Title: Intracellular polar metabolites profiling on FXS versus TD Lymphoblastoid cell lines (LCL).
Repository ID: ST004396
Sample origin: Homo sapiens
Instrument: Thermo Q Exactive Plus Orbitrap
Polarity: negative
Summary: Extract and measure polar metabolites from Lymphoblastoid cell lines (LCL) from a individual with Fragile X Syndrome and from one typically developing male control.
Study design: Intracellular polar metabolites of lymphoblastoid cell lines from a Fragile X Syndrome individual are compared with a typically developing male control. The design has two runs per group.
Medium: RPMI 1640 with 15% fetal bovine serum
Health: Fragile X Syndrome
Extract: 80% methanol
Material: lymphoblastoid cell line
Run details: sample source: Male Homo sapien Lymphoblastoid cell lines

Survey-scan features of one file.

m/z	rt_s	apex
315.081	517	7.8e5
121.028	517	6.8e5
146.045	518	1.0e8
128.034	518	1.3e7
102.055	518	7.4e6
107.035	518	3.2e6
214.048	518	1.8e6
145.051	518	1.3e6
131.035	518	7.2e5
88.039	518	6.9e5
121.051	518	5.6e5
134.035	518	5.4e5
122.034	518	5.3e5
157.051	518	5.1e5
159.067	518	5.0e5
171.067	518	5.0e5
118.040	518	4.9e5
133.051	518	4.7e5
147.042	518	4.5e5
168.027	518	4.0e5
134.046	520	4.5e5
174.040	521	1.0e7
123.044	521	1.1e6
130.050	521	4.9e5
78.958	523	7.9e5
121.028	523	7.0e5
157.122	524	6.1e6
244.059	524	1.7e6
182.058	524	1.4e6
228.064	524	6.2e5
88.039	526	2.4e6
129.091	526	1.3e6
93.033	526	1.2e6
133.032	526	1.2e6
132.029	528	2.8e7
115.002	528	4.7e5
89.023	533	4.5e6
106.040	533	4.3e6
107.035	533	2.6e6
132.056	533	1.2e6
83.024	533	8.0e5
171.006	533	6.5e5
131.035	533	6.1e5
148.051	533	5.9e5
163.062	533	5.6e5
122.035	533	5.5e5
92.024	533	5.4e5
136.051	533	5.2e5
98.023	533	4.2e5
134.035	533	4.2e5
73.028	534	4.6e5
89.023	536	4.7e6
98.966	536	5.5e5
426.023	537	2.1e6
123.044	538	1.0e6
117.018	540	6.5e5
166.014	540	4.5e5
89.023	543	4.4e6
98.965	543	4.0e5
210.028	543	3.8e5
147.029	544	1.3e6
117.018	544	8.3e5
114.055	544	5.7e5
78.958	544	4.8e5
606.075	545	1.2e7
157.122	546	5.7e6
302.534	546	6.7e5
84.008	546	5.6e5
83.024	546	5.4e5
338.989	547	2.1e6
168.990	549	1.6e6
202.072	549	9.0e5
121.028	550	6.6e5
84.008	550	5.6e5
84.008	557	5.4e5
145.013	559	1.2e6
101.023	559	6.7e5
73.028	560	4.2e5
96.968	562	6.9e6
78.958	562	1.7e6
157.122	565	6.4e6
91.029	568	8.0e5
103.002	568	4.1e5
106.040	569	7.3e6
133.013	569	4.8e6
107.035	569	4.0e6
109.039	569	1.8e6
145.051	569	1.7e6
83.024	569	1.2e6
131.035	569	1.0e6
512.823	569	9.3e5
148.051	569	9.0e5
122.035	569	8.3e5
136.050	569	7.9e5
134.035	569	7.4e5
157.051	569	6.6e5
92.024	569	6.2e5
118.040	569	6.0e5
120.055	569	5.4e5
130.040	569	5.2e5
108.019	569	5.0e5
159.067	569	4.9e5
175.062	569	4.9e5
124.050	569	4.9e5
105.044	569	4.8e5
216.928	569	4.4e5
150.066	569	4.1e5
162.066	569	4.0e5
292.924	569	3.6e6
96.968	570	6.5e7
194.946	570	2.9e7
78.958	570	1.6e7
176.935	570	1.4e7
115.002	570	6.5e5
158.924	570	6.4e5
121.051	570	5.3e5
171.067	570	4.9e5
259.022	570	4.4e5
334.880	570	4.1e5
414.846	572	1.8e6
333.059	572	1.5e6
96.968	573	6.3e7
89.023	573	3.9e6
123.044	573	1.0e6
314.906	573	5.4e5
128.034	575	1.4e6
82.028	575	6.4e5
91.029	575	6.3e5
186.078	575	4.0e5
98.023	575	4.0e5
121.028	576	7.7e5
143.107	576	5.6e5
96.968	578	4.6e7
133.013	578	4.5e7
179.055	578	6.4e6
115.002	578	3.5e6
225.061	578	5.9e5
412.883	578	4.1e5
78.958	579	9.6e6
157.122	579	6.6e6
168.990	579	3.6e6
266.968	579	6.1e5
84.008	582	6.6e5
123.044	586	1.0e6
83.024	588	8.4e5
505.989	589	1.8e7
89.023	589	3.4e6
263.475	589	1.2e6
426.023	589	8.5e5
573.964	589	4.4e5
625.934	589	4.0e5
527.958	589	3.0e6
545.969	591	6.4e5
565.048	595	7.1e6
107.035	595	3.1e6
131.035	595	7.1e5
148.051	595	6.9e5
121.028	595	6.7e5
122.035	595	5.5e5
130.040	595	4.8e5
175.062	595	3.9e5
402.995	596	1.9e6
134.046	599	2.8e6
96.959	599	3.8e5
157.122	602	6.0e6
83.024	604	9.8e5
91.029	604	5.4e5
96.959	607	4.1e5
241.012	608	5.6e5
131.035	608	5.4e5
96.968	610	8.5e6
184.985	614	1.0e6
89.023	615	3.2e6
123.044	615	1.1e6
91.029	615	5.4e5
73.028	617	3.9e5
121.028	620	7.1e5
96.968	621	6.3e6
157.122	621	6.1e6
149.008	623	2.8e6
83.024	627	7.4e5
121.028	630	7.5e5
107.035	631	3.4e6
132.056	631	1.6e6
131.035	631	8.1e5
122.035	631	7.8e5
163.062	631	6.4e5
136.051	631	6.2e5
91.029	631	6.2e5
133.051	631	5.7e5
92.024	631	5.5e5
168.980	631	5.5e5
157.051	631	5.4e5
121.051	631	5.2e5
159.067	631	5.2e5
171.067	631	4.9e5
94.979	633	1.4e6
78.958	633	1.2e6
84.008	633	6.2e5
88.987	636	5.0e5
78.958	637	1.4e6
166.974	639	9.6e5
94.979	640	1.3e6
88.987	642	8.9e5
157.122	643	6.2e6
611.145	646	1.4e6
84.008	646	5.5e5
305.069	646	4.3e5
96.959	649	1.1e7
194.936	649	4.8e5
482.962	651	2.1e6
504.931	652	3.9e5
96.959	653	1.3e7
194.927	653	5.2e6
96.968	653	3.4e6
89.023	653	2.9e6
98.955	653	5.9e5
196.923	653	4.9e5
73.028	653	3.8e5
157.122	655	5.9e6
94.979	655	1.4e6
89.023	658	2.7e6
143.107	659	5.2e5
173.008	661	2.0e6
129.018	661	9.7e5
85.028	661	4.4e5
89.023	662	2.8e6
107.035	666	1.9e6
111.008	666	1.3e6
338.989	666	9.0e5
84.008	666	5.5e5
131.035	666	4.5e5
122.035	666	4.2e5
191.019	668	2.0e7
157.122	669	6.2e6
94.979	669	1.4e6
121.028	669	7.5e5
107.035	669	6.0e5
134.046	669	5.9e5
481.978	670	6.2e5
78.958	675	6.4e5
107.035	680	1.4e6
134.046	681	5.4e5
93.033	687	1.0e6
121.028	687	6.8e5
143.107	687	5.2e5
94.979	691	1.5e6
84.008	693	4.8e5
134.046	693	4.2e5
107.035	694	7.1e5
128.034	694	4.3e5
114.055	694	3.8e5
157.122	700	6.1e6
143.107	701	5.0e5
106.040	703	3.0e6
107.035	703	1.8e6
132.056	703	9.3e5
145.051	703	7.9e5
148.051	703	4.6e5
131.035	703	4.4e5
121.040	703	3.8e5
89.023	704	2.4e6
145.051	710	8.6e5
83.024	710	5.1e5
131.035	710	4.8e5
136.051	710	4.0e5
91.029	710	3.8e5
521.984	712	6.9e5
157.122	715	6.0e6
89.023	719	2.5e6
143.107	719	5.3e5
83.024	719	4.2e5
121.028	726	7.4e5
84.008	729	4.9e5
123.044	735	1.1e6
94.979	738	1.5e6
84.008	738	5.1e5
143.107	747	5.0e5
143.107	751	5.1e5
83.024	751	4.9e5
320.063	754	2.3e6
121.028	755	7.4e5
302.052	755	6.3e5
83.024	760	4.6e5
94.979	761	1.4e6
84.008	761	4.1e5
107.035	764	5.6e5
84.008	767	4.1e5
83.024	776	4.3e5
94.979	777	1.5e6
143.107	779	5.1e5
107.035	780	1.2e6
93.033	785	1.1e6
83.024	785	4.1e5
123.044	786	1.1e6
84.008	786	4.1e5
173.104	788	1.1e6
116.927	789	2.3e6
121.028	795	7.4e5
84.008	795	4.6e5
157.122	796	6.3e6
94.979	796	1.5e6
93.033	802	1.1e6
83.024	810	5.6e5
89.023	812	2.2e6
94.979	812	1.4e6
143.107	817	5.1e5
83.024	818	4.9e5
143.107	823	4.9e5
83.024	830	3.9e5
83.024	836	4.6e5
84.008	836	4.1e5
93.033	842	1.1e6
107.035	845	1.9e6
109.039	845	1.2e6
145.051	845	9.2e5
122.035	845	5.7e5
148.051	845	5.7e5
136.051	845	5.3e5
131.035	845	5.2e5
91.029	845	4.5e5
134.035	845	4.4e5
83.024	846	8.1e5
143.107	846	5.3e5
84.008	846	4.3e5
89.023	853	2.2e6
121.028	853	7.8e5
84.008	853	4.5e5
143.107	855	5.3e5
93.033	858	9.8e5
84.008	871	4.9e5
83.024	871	4.2e5
117.927	872	5.0e5
89.023	878	2.2e6
93.033	885	1.0e6
143.107	890	5.0e5
98.023	890	4.0e5
117.927	896	5.2e5
109.039	897	1.2e6
98.023	897	4.3e5
143.107	899	6.0e5
121.040	899	4.7e5
91.029	899	4.3e5
84.008	900	4.0e5
93.033	904	1.0e6
109.039	904	9.7e5
143.107	910	5.4e5
132.055	913	6.9e5
136.050	915	3.8e5
109.039	916	9.6e5
109.039	922	7.1e5
146.965	929	6.4e5
91.029	929	4.7e5
106.040	931	3.8e6
109.039	931	1.3e6
93.033	931	9.8e5
132.055	931	9.5e5
136.050	931	5.3e5
131.035	931	5.2e5
98.023	932	4.5e5
143.107	938	5.5e5
109.039	940	1.4e6
91.029	940	4.7e5
132.055	954	1.0e6
136.050	954	5.5e5
91.029	954	5.0e5
100.984	960	3.9e5
132.055	961	8.8e5
93.033	963	1.0e6
143.107	964	5.6e5
109.039	969	1.1e6
136.050	969	4.9e5
91.029	969	4.0e5
136.050	975	3.8e5
100.984	980	4.1e5
